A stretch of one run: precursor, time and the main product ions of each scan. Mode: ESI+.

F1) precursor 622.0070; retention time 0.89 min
204.9476:302 229.9784:230 232.9156:293 245.9386:475 247.9354:236 289.9356:247 331.9649:290 353.9695:236 415.9631:239 455.9846:398 457.9754:242 477.9893:230 537.7779:233 540.0054:999

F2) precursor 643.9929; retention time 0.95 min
144.1850:176 157.0893:989 356.9695:176 421.8679:176 432.8550:539 436.7981:323 495.0129:176 497.8074:539 500.1505:999 509.7999:627 550.7985:774 591.7496:608 624.7488:519 635.0247:333

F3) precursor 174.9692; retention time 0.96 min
90.9750:587 91.0318:871 93.8613:174 115.0172:999 138.9624:532 143.0260:385 157.0863:605

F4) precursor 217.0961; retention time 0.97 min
176.9092:202 188.9683:707 191.1088:729 200.9278:999

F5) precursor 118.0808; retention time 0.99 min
101.0120:999 103.2019:237

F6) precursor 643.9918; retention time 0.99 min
290.9003:575 352.0163:195 384.0953:206 388.9086:999 427.2628:347 468.1052:500 492.9003:944 548.7560:315

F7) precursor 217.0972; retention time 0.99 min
157.0873:999 158.0915:401 174.9841:446

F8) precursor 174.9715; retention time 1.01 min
112.1030:151 120.0855:655 138.9629:840 139.0723:697 146.0243:529 150.9705:823 157.9713:630 164.9847:999

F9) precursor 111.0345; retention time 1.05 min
79.0159:999 87.0044:328 94.0297:331 97.0260:370 100.0276:165

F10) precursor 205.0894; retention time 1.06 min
144.0826:172 146.0592:398 162.0886:146 163.0102:144 171.1036:131 185.9752:174 186.0075:236 186.9630:334 188.0719:999 188.8970:152 188.9726:172 189.0607:172 195.2018:55

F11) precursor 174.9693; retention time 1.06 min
115.0067:999 156.9766:645 157.9615:574 158.0045:769

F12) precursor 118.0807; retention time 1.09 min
94.5123:206 104.5285:999

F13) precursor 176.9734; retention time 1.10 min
76.9083:62 133.9796:276 140.9596:279 141.9603:827 158.0035:999 159.1036:413 159.9671:606 169.0518:465

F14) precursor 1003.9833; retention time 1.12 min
133.9817:74 432.9167:69 637.7911:74 646.7343:97 683.7440:135 712.1733:72 739.7859:40 774.7835:53 907.0721:63 911.8088:72 922.0007:41 943.9871:999 944.1688:61 945.0070:363

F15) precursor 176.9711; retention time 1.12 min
116.9739:438 118.0033:372 124.9738:275 133.9767:670 135.0125:352 140.0091:236 144.0263:411 146.9604:309 158.0034:670 159.0010:282 159.1015:275 159.9686:817 174.9819:365 176.9745:999

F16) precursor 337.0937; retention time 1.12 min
217.9482:236 233.1729:838 264.8644:763 271.9152:279 278.9371:999 290.8912:989 293.8596:355 319.1489:859

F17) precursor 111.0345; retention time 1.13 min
87.0013:999 97.0278:879 97.9877:655 100.0303:991 103.0755:144 109.0397:104

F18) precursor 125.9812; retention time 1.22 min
84.9550:349 88.9497:388 99.0035:310 99.0826:87 106.9944:999 107.9722:344 117.0070:315

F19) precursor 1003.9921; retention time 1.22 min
291.8934:68 435.8141:44 706.1984:53 809.9744:63 854.0679:79 869.7271:58 901.9928:56 903.4143:63 913.6929:80 918.6757:58 943.9895:999 944.9929:221 945.3956:26 947.0052:40

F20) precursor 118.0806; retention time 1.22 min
107.7734:999

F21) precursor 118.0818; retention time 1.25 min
105.6275:999

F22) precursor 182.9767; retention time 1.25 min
88.9326:523 99.9489:286 106.9419:236 113.9630:487 117.9549:390 121.0341:244 131.9761:433 132.9423:322 133.9762:376 141.9561:834 155.0707:247 159.9689:999 167.1103:269 177.9784:817

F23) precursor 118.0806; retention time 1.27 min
91.8930:999

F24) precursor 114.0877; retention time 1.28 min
113.9616:182 114.0546:238 114.0880:999 114.1129:291

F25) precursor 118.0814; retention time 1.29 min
115.5020:173 118.0849:999

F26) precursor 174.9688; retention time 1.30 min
128.0661:780 139.9827:999 156.1942:198 156.9600:801

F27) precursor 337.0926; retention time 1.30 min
115.0746:918 181.1182:510 262.9980:999 290.9120:805 309.8725:836 329.3416:184 335.1421:673

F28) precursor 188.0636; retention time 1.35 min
134.9434:462 138.9923:793 143.9965:793 159.9682:677 170.0583:793 171.0528:215 181.9438:999 184.9963:528

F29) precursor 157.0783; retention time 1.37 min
120.9790:426 124.9717:999 134.1714:213

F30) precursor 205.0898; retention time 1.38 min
118.0658:53 133.0888:76 144.0799:52 146.0597:145 158.9553:49 159.0921:39 170.0595:85 174.9750:78 176.0280:53 185.9708:68 186.9547:61 188.0700:999 188.9771:61 189.0785:112

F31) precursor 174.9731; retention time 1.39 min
115.0356:912 138.9629:999 146.0331:989 157.9976:737

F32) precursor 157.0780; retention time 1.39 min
99.0460:999 124.9374:564 126.0392:114 126.9685:968 133.9799:991 138.9985:823 143.9777:732

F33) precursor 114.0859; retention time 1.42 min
113.0326:271 113.0710:59 114.0902:999 114.1235:150

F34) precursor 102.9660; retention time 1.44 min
84.9602:999 99.5319:481

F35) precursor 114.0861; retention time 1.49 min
91.0139:168 114.0886:999

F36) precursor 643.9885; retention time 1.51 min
193.8718:448 239.0641:187 375.8330:822 502.8401:999 504.8005:416 516.0313:500 551.1894:926 560.7751:583 568.8015:822 589.7072:646

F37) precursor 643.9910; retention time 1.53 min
122.1565:147 288.1791:147 332.8499:459 360.1391:156 376.2857:147 418.0857:336 458.8387:892 475.2455:999 488.8278:876 507.3395:549 535.3640:483 571.3027:720 579.1674:843 627.0499:483

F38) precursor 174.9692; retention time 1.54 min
132.0338:985 156.9576:520 158.0075:999

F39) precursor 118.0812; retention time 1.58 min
118.0858:999

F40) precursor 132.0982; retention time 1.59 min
86.0950:578 87.1122:53 113.9618:999 132.0969:391

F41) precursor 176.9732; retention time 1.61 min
141.9586:402 147.9435:110 158.0051:999 158.9594:299 159.9737:646 166.9877:439

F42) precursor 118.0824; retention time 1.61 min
117.9583:149 118.0873:999 118.1215:262

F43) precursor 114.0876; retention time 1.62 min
113.0710:175 113.0970:203 114.0565:361 114.0927:999

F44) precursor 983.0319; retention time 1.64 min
392.8837:152 621.6930:162 636.7637:63 697.9864:95 789.9938:209 838.9512:99 919.4958:105 922.0125:999 923.0201:177 924.3734:61 925.1769:99 925.4570:67 943.9931:291 945.0154:116

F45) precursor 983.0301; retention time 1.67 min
228.1654:33 277.6961:33 330.9579:130 565.9619:81 922.0147:999 923.0105:181 934.8331:51 943.9955:851 944.9771:193

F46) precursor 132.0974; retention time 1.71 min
86.0914:296 116.9686:163 118.8564:69 132.1012:999

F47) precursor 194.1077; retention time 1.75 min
140.9600:100 147.9856:82 155.9234:36 169.0265:230 169.9386:102 174.9720:687 176.9791:999

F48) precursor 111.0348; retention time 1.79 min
88.0230:999 91.0265:261 92.1103:138 97.0260:375 100.0301:367 105.0164:288

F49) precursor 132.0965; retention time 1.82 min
86.0942:999 103.8968:267 109.0314:621

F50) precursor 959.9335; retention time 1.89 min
146.9375:176 258.2130:176 368.9743:490 455.9688:362 579.7921:980 606.7406:999 640.7606:441 686.7413:480 709.3706:607 718.9638:441 743.6776:696 806.7147:529 860.6135:509 957.9987:901

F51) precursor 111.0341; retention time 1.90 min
88.0192:243 90.5240:204 92.9814:138 97.7459:70 98.3123:74 99.5297:999 99.7417:76 108.5339:270

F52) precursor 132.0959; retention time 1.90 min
86.0948:999

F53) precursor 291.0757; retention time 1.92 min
123.0445:883 124.0466:301 139.0367:999 147.0466:234 161.0545:340 162.0622:170 165.0523:367 166.0554:367 182.9687:276 188.0590:273 207.0663:200 272.9115:258 281.0917:270 289.1105:176

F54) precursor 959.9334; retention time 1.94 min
273.0909:200 567.8246:752 690.0104:999 694.6815:695 715.6449:447 764.6887:476 776.9561:362 789.9883:504 846.1616:428 848.6703:618 906.6049:533 907.9094:171 919.1772:228 923.0288:305

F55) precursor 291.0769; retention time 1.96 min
123.0410:465 139.0383:999 148.0457:199 163.0301:238 164.8148:238 165.0548:324 177.0495:194 207.0613:411 230.9228:256 231.0375:298 231.0586:392 236.8989:298 251.9081:298 267.0208:248

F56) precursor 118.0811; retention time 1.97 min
91.4171:999

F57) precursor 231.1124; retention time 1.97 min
164.1295:934 171.0470:999 188.9763:638 192.0385:906 201.9219:676 213.2381:832

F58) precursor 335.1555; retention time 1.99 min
153.0648:517 267.9149:594 279.8994:534 287.0486:525 288.8943:999 295.8564:155 299.0123:551 323.0862:164

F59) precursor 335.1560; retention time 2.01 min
205.9586:109 233.8950:654 234.0659:194 236.8856:484 236.9152:109 243.8668:448 271.3346:679 274.1640:460 282.0952:811 293.8492:473 309.0577:345 309.9084:999 314.8652:442 333.3052:497

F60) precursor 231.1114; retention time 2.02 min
136.0077:999 139.0360:879 170.9555:859

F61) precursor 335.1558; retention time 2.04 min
167.0692:369 183.0280:510 190.9562:932 215.1198:563 218.8556:999 260.1547:255 268.9745:443 273.8870:436 291.9343:121 333.1958:329

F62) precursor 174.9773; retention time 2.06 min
115.0371:201 138.9697:339 156.9711:999

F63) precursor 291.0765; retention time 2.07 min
123.0426:558 124.0470:52 139.0385:999 139.0835:71 140.0400:73 147.0427:80 161.0595:65 165.0549:151 166.0593:87 179.0718:99 207.0640:65 208.0731:62 249.0759:56 268.9516:48

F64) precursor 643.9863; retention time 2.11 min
240.1379:679 272.0862:980 286.1167:766 358.8164:717 361.0229:407 408.7380:620 452.8338:795 470.0617:679 483.1536:504 489.3122:999 536.8943:931 568.9352:562 573.8206:524 598.8085:504

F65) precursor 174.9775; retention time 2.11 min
138.9674:136 153.9637:35 156.9802:78 158.0017:82 158.9697:96 160.1396:19 174.9765:999

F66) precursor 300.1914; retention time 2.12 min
133.0843:142 177.1181:76 186.9288:60 195.1185:72 219.8890:63 239.1491:54 263.9116:57 267.9475:113 270.9232:54 283.1328:71 283.1768:999 283.2614:65 284.1775:120 292.7423:65

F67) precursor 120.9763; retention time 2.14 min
79.0162:281 84.9586:999 88.0224:260 97.0286:132 102.9725:150 118.0375:131 120.9770:254

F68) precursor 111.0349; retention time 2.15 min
97.0268:999 98.5130:381 99.0865:53 99.5291:861 99.5844:49 99.7842:92 108.5365:519

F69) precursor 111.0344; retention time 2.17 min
79.0186:388 88.0220:959 92.9454:442 97.0281:999 100.0284:204 108.0178:422 109.0337:542

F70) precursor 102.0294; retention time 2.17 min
79.0183:157 84.9590:999 88.0207:936 97.0414:248 100.0302:246

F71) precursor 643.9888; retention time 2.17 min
282.9305:628 291.0525:696 407.8346:734 452.8898:378 458.8635:492 479.3026:136 535.7224:704 550.7183:424 574.8531:416 581.7026:295 601.9056:333 605.6025:999 616.7477:840 626.7507:189

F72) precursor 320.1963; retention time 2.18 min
141.0876:114 146.0133:165 176.1030:123 180.9607:119 181.0128:111 194.9073:124 201.1117:999 202.1126:111 241.9409:113 251.9351:116 266.9582:114 278.8945:124 299.9073:126 303.1525:124

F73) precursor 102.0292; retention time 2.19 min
84.9591:945 88.0233:557 97.0298:999 100.0322:279

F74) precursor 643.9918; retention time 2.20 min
184.1634:552 203.0244:552 262.1290:508 283.0927:841 340.1115:701 390.9989:447 446.8664:675 465.7649:640 501.3103:727 531.8783:999 554.7815:666 559.5091:535 585.9544:841 641.3591:657

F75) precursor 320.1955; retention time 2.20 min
159.1065:40 201.0703:169 201.1104:999 202.1171:80 204.9205:56 205.0704:186 228.0594:42 231.2899:45 267.1477:127 273.8860:174 282.0945:221 299.9021:226 304.1003:40 318.2211:207

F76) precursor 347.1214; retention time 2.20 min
153.0542:143 154.0539:55 185.0810:999 186.0807:151 201.1154:58 219.0575:60 288.2108:43 302.8960:61 311.1003:44 320.1081:46 322.8704:60 324.8897:22 338.8893:58 345.1753:68

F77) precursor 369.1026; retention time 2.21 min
101.0613:955 120.0790:999 185.0806:482 217.0211:745 248.1167:622 264.9135:780 285.8675:701 290.8895:570 307.9145:894 327.1613:508 336.0298:797 359.2314:911

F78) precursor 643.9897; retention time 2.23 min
350.8598:812 356.0485:672 380.9598:551 410.2223:999 412.3015:859 413.7669:934 424.9986:897 440.8451:915 467.3886:794 530.3936:728 534.8939:663 548.8871:738 561.7439:607 635.7337:617

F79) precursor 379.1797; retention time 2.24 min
86.0919:285 147.0425:142 199.1324:999 239.1239:196 274.9089:133 293.8711:209 314.8971:216 318.2287:560 323.8595:167 330.8850:211 331.0540:150 331.8798:182 332.0569:135 361.8975:194

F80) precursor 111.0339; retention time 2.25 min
79.0135:267 87.0046:190 88.0219:999 101.9869:45

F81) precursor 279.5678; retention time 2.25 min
98.9751:388 165.0052:433 167.0721:290 170.0549:455 187.1470:379 189.0058:299 216.0035:334 216.9199:285 220.0188:459 238.0368:357 239.9324:441 263.8987:326 268.0749:999 275.0009:379

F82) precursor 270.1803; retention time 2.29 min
89.0638:89 103.0742:218 133.0840:153 147.1062:126 176.9003:95 188.9697:91 234.9486:220 235.1550:89 244.0604:100 250.9331:82 251.9757:127 252.9709:196 253.1629:999 254.1630:270

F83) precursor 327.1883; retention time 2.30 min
103.0715:444 107.0712:426 133.0901:999 157.1617:509 177.1104:669 195.1243:403 226.8728:683 239.1431:399 268.0703:371 279.9025:403 283.1741:609 301.0584:481 310.2381:449 325.2621:394

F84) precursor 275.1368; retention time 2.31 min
84.9485:999 107.0290:555 147.0670:610 169.1170:675 176.8934:259 206.9786:472 234.9510:851 239.1208:388 252.9621:463 257.9681:999

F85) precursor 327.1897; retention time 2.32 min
89.0602:153 133.0845:999 134.0896:97 139.0404:83 177.1132:546 178.1092:125 219.0830:81 221.1378:299 239.1449:131 241.9366:180 269.0320:103 283.1678:142 291.8965:108 308.9037:105

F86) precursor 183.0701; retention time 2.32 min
97.9669:597 112.9519:574 131.9846:179 133.9825:492 148.9708:112 152.0607:925 159.9715:619 161.0620:276 162.0051:716 177.9781:999

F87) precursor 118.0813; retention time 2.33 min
115.5045:172 118.0834:999

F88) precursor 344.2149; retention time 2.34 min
177.1101:182 201.1199:189 251.0597:117 254.8619:258 272.9257:113 296.9317:177 301.0105:150 301.7471:152 302.9408:203 303.2236:232 308.8992:159 320.1535:129 327.2035:999 328.1995:463

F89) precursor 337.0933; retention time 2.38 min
151.0342:630 207.0459:514 255.0398:999 263.1862:262 310.9224:689 313.2232:834 332.7492:223 335.0355:175 335.1197:427

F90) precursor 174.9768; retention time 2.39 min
123.8775:22 148.0480:50 156.9609:83 158.0040:176 174.9777:999

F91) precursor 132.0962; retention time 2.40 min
113.9655:319 132.1002:999

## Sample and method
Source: Homo sapiens
Mass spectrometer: maXis
Preparation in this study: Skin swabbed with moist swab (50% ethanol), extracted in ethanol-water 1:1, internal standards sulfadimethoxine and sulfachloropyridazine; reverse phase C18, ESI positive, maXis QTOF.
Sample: method: C18 reverse phase, ESI positive, maXis; extract: ethanol-water 1:1; material: facial skin swab; clinical group: healthy
Title: Shiseido skin samples
